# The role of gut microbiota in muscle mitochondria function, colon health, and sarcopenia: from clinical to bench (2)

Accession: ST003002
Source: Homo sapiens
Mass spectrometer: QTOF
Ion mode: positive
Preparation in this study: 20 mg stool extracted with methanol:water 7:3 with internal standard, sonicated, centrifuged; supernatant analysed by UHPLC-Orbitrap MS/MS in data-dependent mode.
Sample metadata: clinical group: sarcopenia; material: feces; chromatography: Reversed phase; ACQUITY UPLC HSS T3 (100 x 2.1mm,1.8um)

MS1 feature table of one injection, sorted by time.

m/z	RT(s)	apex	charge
302.207	77	3.6e2	-
82.015	77	3.5e2	-
281.150	77	3.1e2	-
185.997	78	1.2e3	-
173.066	78	5.8e2	-
221.129	78	5.3e2	-
269.087	78	5.2e2	-
204.102	78	4.5e2	-
312.149	78	3.5e2	-
189.991	78	2.6e2	-
265.114	78	8.4e2	-
138.092	78	7.8e2	-
254.110	78	5.9e2	-
257.150	78	5.1e2	-
151.061	78	4.0e2	-
111.055	79	1.7e3	-
173.165	79	1.2e3	-
129.066	79	7.3e2	-
74.061	79	7.2e2	-
303.157	79	4.8e2	-
255.170	79	4.8e2	-
253.154	79	4.6e2	-
144.065	79	3.4e2	-
258.992	79	3.3e2	-
284.099	79	1.2e3	-
256.128	79	9.6e2	-
210.132	79	7.6e2	-
223.143	79	6.1e2	-
235.108	79	2.8e2	-
156.113	80	1.5e3	-
198.091	80	1.2e3	-
270.133	80	8.4e2	-
217.118	80	5.5e2	-
98.961	80	4.1e2	-
237.129	80	4.0e2	-
125.071	80	1.2e3	-
112.063	80	9.3e2	-
239.103	80	6.0e2	-
140.081	80	3.8e2	-
276.124	80	3.4e2	-
128.107	80	3.3e2	-
226.143	80	2.5e2	-
127.087	81	1.8e3	-
167.082	81	1.0e3	-
285.145	81	7.5e2	-
244.100	81	3.3e2	-
263.105	81	1.1e3	-
182.117	81	6.4e2	-
86.061	81	5.4e2	-
168.065	81	3.4e2	-
116.070	81	3.2e2	-
130.159	81	2.6e2	-
160.096	82	1.4e3	-
157.097	82	9.3e2	-
208.134	82	6.3e2	-
115.086	82	3.5e2	-
271.137	82	3.1e2	-
265.154	82	1.2e3	-
227.141	82	1.1e3	-
254.139	82	4.1e2	-
154.122	82	2.8e2	-
123.044	82	2.7e2	-
230.103	83	1.1e3	-
252.084	83	5.6e2	-
98.060	83	3.8e2	-
200.129	83	3.7e2	-
190.162	83	3.7e2	-
158.937	83	2.9e2	-
280.119	83	4.1e2	-
229.155	83	3.5e2	-
301.140	84	6.2e2	-
118.086	84	3.4e2	-
283.130	84	2.8e2	-
141.066	84	8.9e2	-
123.055	84	6.2e2	-
83.050	84	5.5e2	-
126.066	84	5.3e2	-
148.076	84	4.4e2	-
232.098	84	3.2e2	-
111.044	85	1.8e3	-
194.081	85	1.1e3	-
229.118	85	1.0e3	-
208.097	85	7.7e2	-
300.153	85	5.2e2	-
159.076	85	3.5e2	-
165.054	85	3.5e2	-
166.135	85	2.9e2	-
267.097	85	7.2e2	-
114.092	85	3.3e2	-
210.075	86	9.4e2	-
206.081	86	4.2e2	-
352.139	86	3.7e2	-
159.029	86	3.6e2	-
193.134	86	2.9e2	-
275.075	86	7.1e2	-
160.108	86	6.4e2	-
256.125	86	6.4e2	-
291.049	86	5.9e2	-
127.050	86	5.0e2	-
218.118	86	4.9e2	-
